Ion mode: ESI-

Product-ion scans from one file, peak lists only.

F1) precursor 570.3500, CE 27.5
large (> 33 %): m/z 61.988

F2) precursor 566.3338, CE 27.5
large (> 33 %): m/z 61.988
medium (8–33 %): m/z 503.338

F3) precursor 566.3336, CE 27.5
large (> 33 %): m/z 61.988, 503.337
medium (8–33 %): m/z 504.341
small (≤ 8 %): m/z 457.332

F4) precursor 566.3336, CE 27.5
large (> 33 %): m/z 61.988

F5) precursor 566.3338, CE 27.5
large (> 33 %): m/z 61.988

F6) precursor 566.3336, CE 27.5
large (> 33 %): m/z 61.988

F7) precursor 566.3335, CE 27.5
large (> 33 %): m/z 61.988

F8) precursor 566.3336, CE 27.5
large (> 33 %): m/z 61.988

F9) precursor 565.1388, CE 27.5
large (> 33 %): m/z 149.007, 192.996
medium (8–33 %): m/z 61.988, 236.986, 521.148
small (≤ 8 %): m/z 91.019, 150.010, 175.040, 178.999, 194.000, 300.027

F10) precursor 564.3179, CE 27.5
large (> 33 %): m/z 61.988

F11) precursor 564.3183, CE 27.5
large (> 33 %): m/z 61.988

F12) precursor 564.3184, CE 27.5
large (> 33 %): m/z 61.988

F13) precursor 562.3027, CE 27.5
large (> 33 %): m/z 61.988
medium (8–33 %): m/z 503.338

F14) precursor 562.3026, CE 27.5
large (> 33 %): m/z 61.988

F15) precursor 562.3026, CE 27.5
large (> 33 %): m/z 61.988

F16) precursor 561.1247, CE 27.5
large (> 33 %): m/z 78.959, 96.960, 96.970, 463.145
medium (8–33 %): m/z 137.025
small (≤ 8 %): m/z 93.035, 179.035, 239.056, 464.148

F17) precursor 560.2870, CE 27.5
large (> 33 %): m/z 61.988
medium (8–33 %): m/z 59.014
small (≤ 8 %): m/z 500.311, 501.323

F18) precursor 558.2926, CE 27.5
large (> 33 %): m/z 61.988

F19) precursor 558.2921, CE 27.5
large (> 33 %): m/z 61.988
medium (8–33 %): m/z 59.014
small (≤ 8 %): m/z 499.346

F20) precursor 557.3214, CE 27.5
large (> 33 %): m/z 61.988

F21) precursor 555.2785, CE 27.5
large (> 33 %): m/z 115.921, 555.279
medium (8–33 %): m/z 99.926
small (≤ 8 %): m/z 61.988, 116.921

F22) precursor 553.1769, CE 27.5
large (> 33 %): m/z 153.092, 177.041, 553.174
medium (8–33 %): m/z 59.014, 71.014, 75.009, 85.030, 87.009, 89.024, 101.025, 129.020, 155.108, 179.057, 375.130, 493.229, 535.166
small (≤ 8 %): m/z 57.035, 97.029, 99.009, 195.051, 197.082, 357.119

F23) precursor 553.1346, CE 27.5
large (> 33 %): m/z 135.045, 151.004, 287.056
medium (8–33 %): m/z 65.003, 107.014, 288.060
small (≤ 8 %): m/z 83.014, 125.025, 152.007, 175.004

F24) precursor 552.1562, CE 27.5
large (> 33 %): m/z 61.988
medium (8–33 %): m/z 145.030, 489.161
small (≤ 8 %): m/z 163.040, 490.164

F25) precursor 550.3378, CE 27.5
large (> 33 %): m/z 61.988

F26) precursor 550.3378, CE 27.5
large (> 33 %): m/z 61.988

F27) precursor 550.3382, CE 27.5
large (> 33 %): m/z 61.988

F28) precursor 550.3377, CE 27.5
large (> 33 %): m/z 61.988

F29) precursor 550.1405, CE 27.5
large (> 33 %): m/z 61.988
small (≤ 8 %): m/z 116.929

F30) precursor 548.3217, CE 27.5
large (> 33 %): m/z 61.988
medium (8–33 %): m/z 121.030, 165.019

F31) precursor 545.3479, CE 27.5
large (> 33 %): m/z 485.327, 545.349
medium (8–33 %): m/z 59.013, 486.330
small (≤ 8 %): m/z 59.016, 71.049, 73.028, 467.317

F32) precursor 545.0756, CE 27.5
large (> 33 %): m/z 145.030, 149.007, 192.997, 307.082
medium (8–33 %): m/z 117.035, 119.050, 163.040, 501.086
small (≤ 8 %): m/z 59.014, 61.988, 146.033, 253.033

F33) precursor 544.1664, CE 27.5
large (> 33 %): m/z 61.988
small (≤ 8 %): m/z 161.025

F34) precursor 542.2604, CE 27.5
large (> 33 %): m/z 61.988

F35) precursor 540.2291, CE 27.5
large (> 33 %): m/z 61.988

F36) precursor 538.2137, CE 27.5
large (> 33 %): m/z 61.988

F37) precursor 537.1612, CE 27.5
large (> 33 %): m/z 125.025, 168.007, 537.158
medium (8–33 %): m/z 59.014, 61.988, 123.009, 124.017, 145.030, 149.996, 169.014, 271.061
small (≤ 8 %): m/z 71.014, 88.988, 117.035, 119.050, 123.045, 137.025, 151.004, 163.113, 225.113, 493.211, 501.139

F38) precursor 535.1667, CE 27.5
large (> 33 %): m/z 75.009, 177.041, 535.161
medium (8–33 %): m/z 59.014, 61.988, 71.014, 85.030, 87.009, 89.024, 101.024, 129.020, 153.020, 153.092, 179.108, 357.119, 387.166, 499.145
small (≤ 8 %): m/z 57.034, 69.035, 93.035, 97.030, 99.009

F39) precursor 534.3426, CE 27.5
large (> 33 %): m/z 61.988

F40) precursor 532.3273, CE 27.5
large (> 33 %): m/z 61.988

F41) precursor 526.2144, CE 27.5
large (> 33 %): m/z 61.988

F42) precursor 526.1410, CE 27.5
large (> 33 %): m/z 61.988
small (≤ 8 %): m/z 463.145

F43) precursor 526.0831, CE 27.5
large (> 33 %): m/z 61.988, 300.027, 463.088
medium (8–33 %): m/z 255.030, 271.024, 301.035, 464.091
small (≤ 8 %): m/z 59.014, 151.004, 155.108

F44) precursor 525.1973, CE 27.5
large (> 33 %): m/z 108.022, 109.030, 152.012, 160.017, 175.040, 525.190
medium (8–33 %): m/z 59.014, 61.988, 71.014, 132.022, 134.038, 153.020, 165.129, 183.139, 193.051, 315.073
small (≤ 8 %): m/z 85.030, 89.025, 101.025, 113.025, 137.025, 171.140

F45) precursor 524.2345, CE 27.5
large (> 33 %): m/z 61.988

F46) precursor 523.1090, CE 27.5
large (> 33 %): m/z 88.988
medium (8–33 %): m/z 60.993

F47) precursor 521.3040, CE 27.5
large (> 33 %): m/z 61.988, 521.301
medium (8–33 %): m/z 59.014, 485.332
small (≤ 8 %): m/z 71.014, 78.959, 152.995, 239.079, 252.289, 274.912, 293.211, 344.847

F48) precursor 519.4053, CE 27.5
large (> 33 %): m/z 59.014
small (≤ 8 %): m/z 61.988

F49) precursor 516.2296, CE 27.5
large (> 33 %): m/z 61.988

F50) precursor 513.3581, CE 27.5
large (> 33 %): m/z 513.358
small (≤ 8 %): m/z 59.014, 61.988, 78.959, 152.996, 173.046, 191.056, 453.340, 454.342

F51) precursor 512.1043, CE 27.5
large (> 33 %): m/z 61.988

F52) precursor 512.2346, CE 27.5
large (> 33 %): m/z 61.988

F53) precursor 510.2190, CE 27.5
large (> 33 %): m/z 61.988

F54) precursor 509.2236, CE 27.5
large (> 33 %): m/z 59.014, 155.108, 183.103, 509.220
medium (8–33 %): m/z 61.988, 71.014, 75.009, 85.030, 89.025, 101.024, 139.113, 177.040, 181.123, 199.098, 225.113
small (≤ 8 %): m/z 73.029, 87.009, 113.025, 121.051, 137.097, 343.123, 377.145

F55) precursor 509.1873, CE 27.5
large (> 33 %): m/z 59.014, 71.014, 155.108, 183.103, 199.098, 343.124, 509.183
medium (8–33 %): m/z 61.988, 73.029, 85.030, 89.025, 101.025, 105.019, 113.025, 127.077, 137.097, 139.113, 181.072, 197.118, 225.113, 241.108, 325.114

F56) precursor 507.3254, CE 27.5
large (> 33 %): m/z 61.988, 277.217, 278.220, 279.224, 471.348
medium (8–33 %): m/z 59.014, 78.959, 152.996, 472.352, 507.330
small (≤ 8 %): m/z 240.844, 290.304, 295.886

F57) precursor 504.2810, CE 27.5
large (> 33 %): m/z 61.988

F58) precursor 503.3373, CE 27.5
large (> 33 %): m/z 503.337
small (≤ 8 %): m/z 407.295

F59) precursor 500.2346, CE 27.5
large (> 33 %): m/z 61.988
small (≤ 8 %): m/z 59.014

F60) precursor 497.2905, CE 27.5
large (> 33 %): m/z 497.290
small (≤ 8 %): m/z 61.988, 69.304, 393.279
